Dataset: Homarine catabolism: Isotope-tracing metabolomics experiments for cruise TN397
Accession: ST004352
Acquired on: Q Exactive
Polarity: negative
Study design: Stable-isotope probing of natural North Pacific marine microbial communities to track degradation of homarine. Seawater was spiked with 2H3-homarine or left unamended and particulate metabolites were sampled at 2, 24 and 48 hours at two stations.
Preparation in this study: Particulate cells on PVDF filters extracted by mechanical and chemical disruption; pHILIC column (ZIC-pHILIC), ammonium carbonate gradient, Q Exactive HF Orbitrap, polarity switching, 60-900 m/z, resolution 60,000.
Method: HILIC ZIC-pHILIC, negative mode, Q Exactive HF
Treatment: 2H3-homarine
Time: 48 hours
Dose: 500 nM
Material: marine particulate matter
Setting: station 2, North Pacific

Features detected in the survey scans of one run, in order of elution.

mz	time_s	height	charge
143.0354	80	6.5e4	-
185.1541	81	3.8e5	-
337.2387	81	3.7e5	1
194.0431	81	3.7e5	-
359.2229	81	3.0e5	1
331.1917	81	2.8e5	-
259.1918	81	2.7e5	-
377.2335	81	2.4e5	-
315.1967	81	1.8e5	-
335.2232	81	1.8e5	-
193.1228	81	1.6e5	-
191.1071	81	1.4e5	-
355.2494	81	1.3e5	-
311.1866	81	1.3e5	-
197.1542	81	1.2e5	-
311.2228	81	7.2e4	-
196.0623	81	6.1e4	-
349.2022	82	3.9e5	-
307.1916	82	3.3e5	-
353.2336	82	2.6e5	1
305.1760	82	2.2e5	1
179.0706	82	1.5e5	-
213.1493	82	1.4e5	-
375.2178	82	1.2e5	-
283.1916	82	1.1e5	-
241.1809	82	8.7e4	-
270.2158	82	8.1e4	-
243.1965	82	8.0e4	-
249.1498	82	7.9e4	-
83.0432	82	5.3e4	-
99.0549	82	4.7e4	-
118.9914	83	2.5e5	-
187.1333	83	1.7e5	-
214.6095	83	1.6e5	-
321.1711	83	7.6e4	-
179.1071	83	6.9e4	-
96.0192	83	5.9e4	-
96.0444	83	4.9e4	-
309.2073	84	4.6e5	1
189.6179	84	1.3e5	-
169.1226	84	1.2e5	-
165.0913	85	5.6e5	-
173.1177	85	2.5e5	-
167.1070	85	1.9e5	-
160.0620	85	1.7e5	-
109.0508	85	9.5e4	-
166.0616	85	9.2e4	-
183.0670	85	8.4e4	-
134.0588	85	8.2e4	-
95.9749	85	5.8e4	-
139.0616	85	5.7e4	-
199.1336	86	1.8e5	-
313.1447	86	1.4e5	-
221.0817	86	1.2e5	-
288.9977	86	1.2e5	-
431.2335	86	9.1e4	-
350.2060	86	9.0e4	-
229.1807	86	7.5e4	-
211.1335	86	7.5e4	-
115.0502	86	6.8e4	-
169.0864	86	4.9e4	-
347.1867	87	2.1e5	1
365.1970	87	1.4e5	-
283.1553	87	9.5e4	-
173.0049	87	8.4e4	-
109.9409	87	6.8e4	-
153.0912	87	5.9e4	-
327.2180	88	1.4e5	-
199.0973	88	1.0e5	-
110.0236	88	9.3e4	-
117.0910	88	9.1e4	-
146.0463	88	8.9e4	-
211.0734	88	7.1e4	-
319.1399	89	4.8e5	1
277.1559	89	4.2e5	1
159.0668	89	3.8e5	-
225.0072	89	3.7e5	-
177.0775	89	2.3e5	-
163.0756	89	1.7e5	-
311.1402	89	1.0e5	-
159.1018	89	9.7e4	-
203.0932	89	9.5e4	-
199.0733	89	7.3e4	-
173.0825	90	2.6e5	-
208.9897	90	1.6e5	-
173.0224	90	1.5e5	-
151.0755	90	1.3e5	-
221.1180	90	1.2e5	-
235.1212	90	1.1e5	-
244.1749	90	1.0e5	-
281.1758	90	9.6e4	-
121.0590	90	8.5e4	-
155.0354	90	7.9e4	-
119.0353	90	7.4e4	-
325.2023	90	1.8e5	-
375.1662	90	1.2e5	-
120.0192	90	1.0e5	-
185.1177	90	8.8e4	-
211.2773	90	6.8e4	-
150.0300	90	6.8e4	-
179.0569	90	5.0e4	-
183.1020	91	2.7e5	-
279.1604	91	1.9e5	-
179.0344	91	1.8e5	-
351.1451	91	8.1e4	-
139.1119	91	7.1e4	-
141.0912	92	2.2e5	-
314.2089	92	1.3e5	-
216.9653	92	7.0e4	-
98.9657	93	3.9e5	-
61.1154	93	2.6e5	-
214.9683	93	1.9e5	-
141.0006	93	1.6e5	-
363.1817	93	1.1e5	-
193.0866	93	8.7e4	-
105.9823	93	8.0e4	-
149.0964	93	7.7e4	-
283.6299	93	5.7e4	-
165.0186	94	1.9e5	-
76.0028	94	1.4e5	-
187.0731	94	9.0e4	-
106.0969	94	5.2e4	-
197.0814	95	3.8e5	-
159.0067	95	2.4e5	-
201.1492	95	2.4e5	-
242.1762	95	2.2e5	-
61.0271	95	1.3e5	-
139.0755	95	1.1e5	-
157.0110	95	8.5e4	-
187.0978	95	8.5e4	-
209.1180	95	7.8e4	-
227.0031	95	7.5e4	-
169.0512	95	6.7e4	-
124.0663	95	6.2e4	-
95.9750	95	6.1e4	-
96.0443	95	5.6e4	-
134.0350	96	5.5e5	-
150.0664	96	5.2e5	-
147.0667	96	5.1e5	-
171.0669	96	4.0e5	-
108.0556	96	3.9e5	-
261.1279	96	3.7e5	-
67.0289	96	3.7e5	-
69.0082	96	3.5e5	-
186.0778	96	3.4e5	-
108.0192	96	3.3e5	-
162.0665	96	2.9e5	-
263.1402	96	2.7e5	-
134.0714	96	2.6e5	-
104.0243	96	2.4e5	-
144.0558	96	2.3e5	-
84.0191	96	2.2e5	-
98.0348	96	1.8e5	-
137.0346	96	1.5e5	-
151.0392	96	1.3e5	-
122.0713	96	1.3e5	-
61.0359	96	1.3e5	-
112.0505	96	1.1e5	-
323.1866	96	1.1e5	-
164.0458	96	1.0e5	-
188.0573	96	8.6e4	-
100.0029	96	6.5e4	-
329.1245	96	5.1e4	-
171.1019	97	4.5e5	-
195.1021	97	8.4e4	-
137.0599	97	7.8e4	-
127.0755	97	7.4e4	-
61.0430	97	7.2e4	-
334.1775	97	6.9e4	-
283.6374	97	6.1e4	-
212.1321	97	5.6e4	-
145.0861	98	2.0e5	-
300.1931	98	1.5e5	-
207.0117	99	3.3e5	-
88.9869	99	7.0e4	-
289.1449	99	5.5e4	-
165.0404	99	5.2e4	-
157.0512	100	5.4e5	-
300.1819	100	2.5e5	1
112.9845	100	1.9e5	-
184.0622	100	1.5e5	-
142.0401	100	1.3e5	-
196.0624	100	9.5e4	-
169.0863	100	9.3e4	-
228.0886	100	8.4e4	-
316.1668	100	8.0e4	-
230.1045	100	7.6e4	-
155.0353	100	7.5e4	-
241.0846	100	7.4e4	-
137.0540	100	5.5e4	-
179.0343	100	1.7e5	-
227.0922	100	1.6e5	-
367.2127	100	1.3e5	-
129.0547	102	3.6e5	-
125.0597	102	1.1e5	-
371.2304	102	6.6e4	-
222.9696	102	4.6e4	-
136.0030	103	7.4e4	-
201.0888	103	5.9e4	-
181.0864	103	5.1e4	-
